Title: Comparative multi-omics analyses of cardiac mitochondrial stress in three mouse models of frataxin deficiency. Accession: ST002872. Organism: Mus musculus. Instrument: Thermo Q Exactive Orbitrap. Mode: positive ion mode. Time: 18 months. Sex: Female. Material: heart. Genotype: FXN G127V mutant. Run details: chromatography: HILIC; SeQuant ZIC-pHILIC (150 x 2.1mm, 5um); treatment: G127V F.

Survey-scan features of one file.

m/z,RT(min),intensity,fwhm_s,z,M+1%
123.060,13.48,2.8e4,23,-,-
309.166,13.50,6.2e4,35,-,-
333.058,13.50,5.7e4,18,-,-
166.098,13.50,5.7e4,356,-,-
531.970,13.50,3.3e4,19,-,-
525.030,13.52,1.7e5,23,-,-
572.001,13.52,9.3e4,24,-,-
139.018,13.52,5.4e4,272,-,-
589.993,13.52,3.4e4,19,-,-
302.054,13.52,3.1e4,13,-,-
122.086,13.52,3.1e4,51,-,-
140.107,13.52,2.8e4,244,-,-
422.036,13.54,3.3e5,27,1,13
318.059,13.54,1.4e5,18,-,-
291.702,13.54,8.9e4,59,-,-
586.977,13.54,5.9e4,23,-,-
333.169,13.54,5.7e4,49,-,-
744.083,13.57,1.7e5,15,1,32
627.949,13.57,8.2e4,22,1,30
554.122,13.57,7.6e4,14,-,-
223.058,13.57,6.6e4,258,-,-
369.250,13.59,3.9e5,28,1,22
207.078,13.59,4.1e4,70,-,-
255.098,13.61,1.4e5,44,-,-
185.129,13.61,1.3e5,18,-,-
166.052,13.61,5.6e4,28,-,-
146.118,13.63,4.2e4,354,-,-
203.007,13.63,3.8e4,59,-,-
75.055,13.63,3.5e4,320,-,-
122.071,13.63,3.0e4,10,-,-
426.992,13.65,5.4e4,16,-,-
566.078,13.65,5.2e4,13,-,-
725.926,13.65,3.4e4,13,-,-
529.987,13.67,2.8e5,19,-,-
340.081,13.67,2.7e5,18,1,8
450.019,13.67,5.6e4,22,-,-
362.063,13.67,5.1e4,13,-,-
375.115,13.67,3.9e4,14,-,-
263.087,13.70,1.6e5,13,-,-
176.038,13.70,9.4e4,15,-,-
290.098,13.70,5.2e4,21,-,-
288.048,13.70,4.1e4,18,-,-
300.984,13.70,3.9e4,13,-,-
348.140,13.70,3.9e4,23,-,-
551.953,13.70,3.6e4,30,-,-
199.039,13.72,5.4e4,255,-,-
144.138,13.74,5.9e4,31,-,-
209.129,13.76,9.8e4,25,-,-
274.014,13.76,8.8e4,18,-,-
190.157,13.78,6.9e4,17,-,-
298.187,13.80,2.7e5,14,1,13
404.025,13.80,8.9e4,22,-,-
122.078,13.80,3.4e4,173,-,-
307.083,13.82,2.5e5,14,2,25
657.124,13.82,9.8e4,18,-,-
249.072,13.82,9.4e4,13,-,-
749.083,13.82,4.7e4,19,-,-
170.093,13.82,3.6e4,88,-,-
215.223,13.82,3.5e4,21,-,-
404.175,13.82,3.1e4,14,-,-
306.093,13.82,2.9e4,10,-,-
205.155,13.85,1.3e5,17,-,-
651.106,13.85,8.1e4,14,-,-
146.165,13.85,3.5e4,25,-,-
637.115,13.87,5.6e4,16,-,-
201.123,13.89,4.4e4,355,-,-
735.095,13.89,4.2e4,17,-,-
175.144,13.91,1.7e5,16,-,-
158.165,13.91,8.4e4,22,-,-
192.050,13.91,5.5e4,17,-,-
509.155,13.91,2.9e4,5,-,-
300.984,13.98,3.2e4,30,-,-
604.105,14.02,1.6e5,13,1,21
316.961,14.02,5.9e4,51,-,-
230.964,14.02,5.0e4,15,-,-
556.138,14.02,4.7e4,14,-,-
270.148,14.02,3.8e4,131,-,-
238.038,14.04,1.1e5,15,-,-
262.907,14.04,7.4e4,28,-,-
288.228,14.04,6.9e4,21,-,-
187.000,14.04,4.8e4,20,-,-
330.073,14.04,4.2e4,60,-,-
166.052,14.06,5.7e4,51,-,-
626.088,14.06,3.0e4,9,-,-
279.005,14.11,5.0e4,36,-,-
305.098,14.11,4.2e4,15,-,-
590.090,14.13,6.9e4,16,-,-
444.032,14.13,6.0e4,17,-,-
277.103,14.13,5.0e4,15,-,-
164.930,14.15,9.3e4,30,-,-
689.066,14.17,1.5e5,17,1,20
711.048,14.17,3.4e4,17,-,-
128.953,14.20,6.2e4,29,-,-
259.961,14.20,6.2e4,29,-,-
240.925,14.22,4.2e4,50,-,-
142.948,14.24,2.5e5,30,-,-
183.975,14.24,9.2e4,32,-,-
263.087,14.24,7.3e4,15,-,-
193.002,14.24,3.1e4,240,-,-
206.028,14.26,2.9e4,26,-,-
313.064,14.28,3.0e5,13,1,10
242.161,14.28,1.2e5,21,-,-
180.045,14.28,5.4e4,18,-,-
297.917,14.28,4.5e4,28,-,-
213.121,14.28,4.2e4,15,-,-
335.046,14.28,3.9e4,12,-,-
327.087,14.28,3.0e4,7,-,-
433.023,14.31,2.9e4,9,-,-
166.052,14.33,5.4e4,23,-,-
154.061,14.35,4.6e4,356,-,-
143.118,14.39,5.9e4,355,-,-
397.102,14.39,5.4e4,17,-,-
271.054,14.39,3.1e4,13,-,-
114.070,14.39,2.9e4,16,-,-
249.072,14.42,1.6e5,15,-,-
412.005,14.44,8.1e4,14,-,-
768.080,14.44,2.9e4,16,-,-
746.099,14.46,1.8e5,17,1,27
757.057,14.46,5.6e4,12,-,-
336.140,14.46,5.2e4,17,-,-
447.015,14.46,3.1e4,12,-,-
332.020,14.48,1.1e5,14,-,-
735.075,14.48,7.9e4,12,-,-
350.031,14.48,7.5e4,14,-,-
509.972,14.48,7.2e4,14,-,-
347.229,14.50,2.9e4,30,-,-
137.983,14.55,5.5e4,14,-,-
500.131,14.55,2.9e4,9,-,-
260.001,14.57,9.9e4,20,-,-
133.028,14.57,3.2e4,10,-,-
252.977,14.57,2.8e4,10,-,-
360.012,14.59,1.6e5,18,-,-
390.080,14.59,1.1e5,19,-,-
355.057,14.59,6.6e4,17,-,-
204.033,14.59,4.0e4,15,-,-
356.076,14.59,3.9e4,24,-,-
466.014,14.59,3.3e4,26,-,-
158.621,14.61,9.0e4,24,-,-
257.932,14.61,3.6e4,13,-,-
162.066,14.61,3.4e4,289,-,-
444.032,14.64,2.0e5,25,-,-
606.085,14.64,8.4e4,16,-,-
262.888,14.64,6.7e4,17,-,-
244.024,14.64,5.3e4,21,-,-
148.080,14.64,3.2e4,45,-,-
320.020,14.64,2.8e4,11,-,-
142.939,14.66,1.6e5,21,-,-
183.965,14.66,1.5e5,21,-,-
316.952,14.68,3.8e4,21,-,-
164.921,14.70,7.4e4,16,-,-
262.897,14.72,3.7e4,12,-,-
189.135,14.77,2.6e5,20,1,8
183.111,14.81,2.9e4,20,-,-
203.150,14.84,1.6e5,21,-,-
290.207,14.84,6.9e4,20,-,-
185.021,14.84,3.3e4,250,-,-
297.917,14.84,3.1e4,56,-,-
120.102,14.84,3.1e4,282,-,-
173.129,14.84,3.0e4,290,-,-
327.086,14.86,6.5e4,15,-,-
502.003,14.86,6.0e4,22,-,-
262.907,14.86,5.1e4,15,-,-
484.976,14.86,3.1e4,21,-,-
218.154,14.86,3.0e4,245,-,-
316.961,14.86,2.8e4,52,-,-
116.107,14.88,6.7e4,379,-,-
362.985,14.99,5.3e4,33,-,-
236.998,15.01,4.1e5,21,1,8
316.051,15.01,2.2e5,20,1,20
297.057,15.01,8.4e4,18,-,-
297.007,15.01,7.0e4,22,-,-
313.034,15.01,6.4e4,17,-,-
163.108,15.01,5.8e4,21,-,-
407.031,15.01,5.2e4,10,-,-
332.029,15.01,3.6e4,18,-,-
277.013,15.01,3.5e4,17,-,-
123.060,15.01,3.0e4,41,-,-
384.967,15.03,8.1e4,41,-,-
322.993,15.03,7.3e4,26,-,-
341.003,15.03,6.8e4,36,-,-
275.025,15.03,6.6e4,18,-,-
215.016,15.03,6.2e4,16,-,-
247.178,15.03,6.0e4,20,-,-
258.980,15.03,4.3e4,21,-,-
318.040,15.03,4.1e4,18,-,-
369.985,15.03,3.3e4,20,-,-
260.172,15.08,1.5e5,22,-,-
354.007,15.08,6.6e4,20,-,-
145.097,15.08,5.7e4,351,-,-
268.163,15.10,9.8e4,24,-,-
356.957,15.10,3.5e4,33,-,-
328.057,15.10,2.9e4,12,-,-
306.075,15.12,1.0e5,14,-,-
123.594,15.14,5.2e4,26,-,-
424.102,15.30,1.9e5,16,1,15
446.084,15.30,5.1e4,15,-,-
240.925,15.30,2.8e4,53,-,-
486.063,15.32,1.2e5,16,1,14
487.214,15.36,3.3e4,17,-,-
508.045,15.36,3.0e4,16,-,-
262.982,15.43,3.6e4,44,-,-
340.019,15.45,3.2e4,15,-,-
111.092,15.48,4.6e4,364,-,-
325.161,15.50,1.5e5,21,-,-
159.611,15.50,3.2e4,29,-,-
347.142,15.54,3.5e4,21,-,-
89.115,15.61,4.8e4,356,-,-
147.104,15.61,4.1e4,21,-,-
147.106,15.65,8.8e4,8,-,-
174.124,15.65,6.0e4,17,-,-
329.069,15.72,5.3e4,27,-,-
147.118,15.74,1.2e5,16,-,-
229.103,15.74,1.0e5,25,-,-
147.121,15.74,5.3e4,16,-,-
311.035,15.74,4.7e4,28,-,-
203.223,15.74,4.1e4,24,-,-
509.092,15.74,3.3e4,23,-,-
313.095,15.74,3.0e4,23,-,-
110.071,15.74,3.0e4,282,-,-
387.030,15.74,2.9e4,27,-,-
191.077,15.76,3.8e5,25,1,8
169.095,15.76,3.6e5,23,-,-
234.077,15.76,1.5e5,171,-,-
215.223,15.76,1.3e5,57,-,-
291.113,15.76,1.1e5,25,-,-
327.080,15.76,1.0e5,28,-,-
289.054,15.76,9.3e4,27,-,-
331.165,15.76,5.4e4,17,-,-
293.218,15.76,5.4e4,15,-,-
251.085,15.76,5.1e4,29,-,-
156.138,15.76,5.0e4,354,-,-
267.113,15.76,4.1e4,24,-,-
487.109,15.76,4.0e4,21,-,-
359.164,15.76,3.4e4,17,-,-
267.063,15.76,3.0e4,25,-,-
429.143,15.76,2.9e4,20,-,-
346.045,15.76,2.8e4,25,-,-
358.201,15.79,3.0e5,19,1,15
129.102,15.79,2.6e5,29,1,8
128.071,15.79,2.0e5,343,-,-
84.081,15.79,1.9e5,29,-,-
149.060,15.79,1.1e5,339,-,-
102.091,15.79,9.4e4,349,-,-
152.082,15.79,8.3e4,363,-,-
286.107,15.79,7.3e4,24,-,-
315.188,15.79,4.6e4,19,-,-
99.092,15.79,4.4e4,32,-,-
267.072,15.79,4.0e4,24,-,-
340.190,15.79,3.6e4,16,-,-
415.153,15.81,2.9e4,15,-,-
249.103,15.83,5.4e4,25,-,-
324.063,15.83,5.0e4,27,-,-
727.148,15.83,3.7e4,15,-,-
349.062,15.83,3.1e4,25,-,-
158.165,15.85,1.0e5,118,-,-
413.165,15.85,6.2e4,19,-,-
133.076,15.85,4.4e4,164,-,-
147.108,15.87,1.1e5,7,-,-
422.036,15.87,3.4e4,16,-,-
307.161,15.87,2.9e4,17,-,-
245.081,15.90,6.7e4,24,-,-
405.010,15.90,4.8e4,17,-,-
365.036,15.90,3.0e4,27,-,-
598.069,15.92,1.2e5,17,-,-
163.075,15.92,3.9e4,330,-,-
114.063,15.94,2.9e4,15,-,-
603.024,15.94,2.9e4,16,-,-
74.071,15.96,1.7e5,89,-,-
123.059,15.96,3.1e4,76,-,-
139.058,15.96,3.0e4,205,-,-
114.070,15.96,3.0e4,32,-,-
134.071,16.12,5.8e4,355,-,-
126.091,16.16,4.2e4,340,-,-
259.961,16.21,5.8e4,92,-,-
386.207,16.25,5.1e4,27,-,-
295.078,16.28,8.0e4,24,-,-
175.129,16.28,7.0e4,11,-,-
179.090,16.28,3.1e4,36,-,-
295.069,16.32,3.1e4,19,-,-
124.024,16.32,3.0e4,272,-,-
166.055,16.32,2.9e4,173,-,-
176.116,16.34,1.8e5,25,-,-
219.083,16.34,1.5e5,24,-,-
158.093,16.34,1.5e5,25,-,-
317.060,16.34,6.2e4,24,-,-
355.086,16.34,5.0e4,25,-,-
239.128,16.34,5.0e4,363,-,-
178.050,16.34,4.6e4,286,-,-
319.119,16.34,4.0e4,24,-,-
185.050,16.34,3.9e4,122,-,-
180.102,16.34,3.5e4,168,-,-
314.114,16.34,3.0e4,24,-,-
130.098,16.36,2.2e5,27,-,-
127.098,16.36,1.9e5,23,-,-
172.133,16.36,3.0e4,331,-,-
190.050,16.43,4.6e4,286,-,-
154.086,16.43,4.3e4,349,-,-
184.046,16.43,4.0e4,207,-,-
90.091,16.45,2.2e5,359,-,-
110.060,16.45,1.4e5,288,-,-
109.076,16.45,8.0e4,356,-,-
147.092,16.45,4.1e4,226,-,-
179.082,16.45,3.8e4,355,-,-
127.087,16.47,9.3e4,364,-,-
193.144,16.47,6.2e4,375,-,-
169.097,16.47,5.5e4,87,-,-
164.136,16.50,7.0e4,351,-,-
163.050,16.50,5.2e4,354,-,-
188.128,16.50,3.5e4,290,-,-
167.118,16.52,3.0e4,244,-,-
195.123,16.59,1.0e5,360,-,-
153.102,16.59,4.4e4,349,-,-
197.092,16.61,3.0e4,309,-,-
222.001,16.63,5.0e4,103,-,-
145.134,16.63,3.9e4,344,-,-
189.135,16.65,7.2e4,27,-,-
123.092,16.65,4.3e4,355,-,-
112.059,16.65,3.0e4,223,-,-
243.983,16.68,2.9e4,86,-,-
174.113,16.70,4.1e4,220,-,-
275.978,16.72,6.2e4,92,-,-
339.971,16.72,5.2e4,51,-,-
264.011,16.72,4.8e4,100,-,-
210.076,16.74,3.0e4,249,-,-
227.061,16.76,3.7e5,203,-,-
183.062,16.76,5.5e4,259,-,-
166.052,16.79,6.9e4,172,-,-
124.051,16.83,3.4e4,297,-,-
240.011,16.90,4.4e4,100,-,-
228.064,16.90,4.0e4,160,-,-
107.070,16.94,4.4e4,359,-,-
198.001,16.99,4.2e4,91,-,-
225.072,17.03,1.2e5,254,-,-
108.081,17.03,5.2e4,263,-,-
150.091,17.03,4.4e4,345,-,-
293.989,17.03,4.0e4,98,-,-
307.018,17.03,3.9e4,98,-,-
454.870,17.06,3.3e4,67,-,-
298.944,17.10,8.2e4,84,-,-
172.097,17.10,6.9e4,355,-,-
128.082,17.15,4.3e4,350,-,-
200.023,17.17,1.2e5,255,-,-
176.071,17.17,4.0e4,319,-,-
100.076,17.19,2.4e5,384,-,-
162.034,17.19,6.7e4,140,-,-
114.111,17.19,3.9e4,115,-,-
177.066,17.21,5.1e4,357,-,-
105.042,17.26,2.1e5,183,-,-
140.034,17.28,5.9e4,351,-,-
134.060,17.28,4.2e4,191,-,-
88.076,17.30,1.9e5,380,-,-
206.028,17.30,5.7e4,91,-,-
262.907,17.33,5.9e4,62,-,-
222.005,17.35,1.5e5,91,-,-
183.975,17.35,9.3e4,98,-,-
329.005,17.35,6.9e4,354,-,-
296.926,17.35,3.8e4,43,-,-
245.071,17.37,3.8e4,142,-,-
146.019,17.37,3.1e4,32,-,-
374.903,17.39,4.2e4,64,-,-
144.927,17.39,3.0e4,35,-,-
151.097,17.41,2.3e5,450,-,-
180.159,17.41,1.8e5,351,1,11
168.123,17.41,1.2e5,311,-,-
120.056,17.41,7.3e4,354,-,-
140.071,17.41,6.2e4,375,-,-
186.113,17.41,3.5e4,285,-,-
192.066,17.41,3.1e4,288,-,-
179.994,17.41,2.9e4,90,-,-
125.071,17.44,3.5e5,515,-,-
146.165,17.44,2.7e5,40,1,9
152.071,17.44,2.0e5,313,-,-
203.061,17.44,1.2e5,144,1,16
155.082,17.44,8.1e4,177,-,-
122.060,17.44,6.4e4,258,-,-
107.967,17.44,4.4e4,46,-,-
142.050,17.44,3.9e4,359,-,-
165.102,17.44,3.5e4,324,-,-
148.039,17.44,3.3e4,225,-,-
204.923,17.44,3.0e4,22,-,-
124.039,17.46,3.2e5,304,-,-
124.076,17.46,1.1e5,305,-,-
162.055,17.46,7.4e4,291,-,-
136.039,17.46,6.5e4,150,-,-
144.048,17.46,4.9e4,291,-,-
96.044,17.48,2.5e5,289,-,-
150.055,17.48,1.4e5,400,-,-
135.055,17.48,7.8e4,360,-,-
94.065,17.48,5.3e4,107,-,-
393.298,17.48,4.5e4,43,-,-
178.086,17.48,3.7e4,295,-,-
120.044,17.48,3.7e4,124,-,-
148.075,17.48,3.4e4,152,-,-
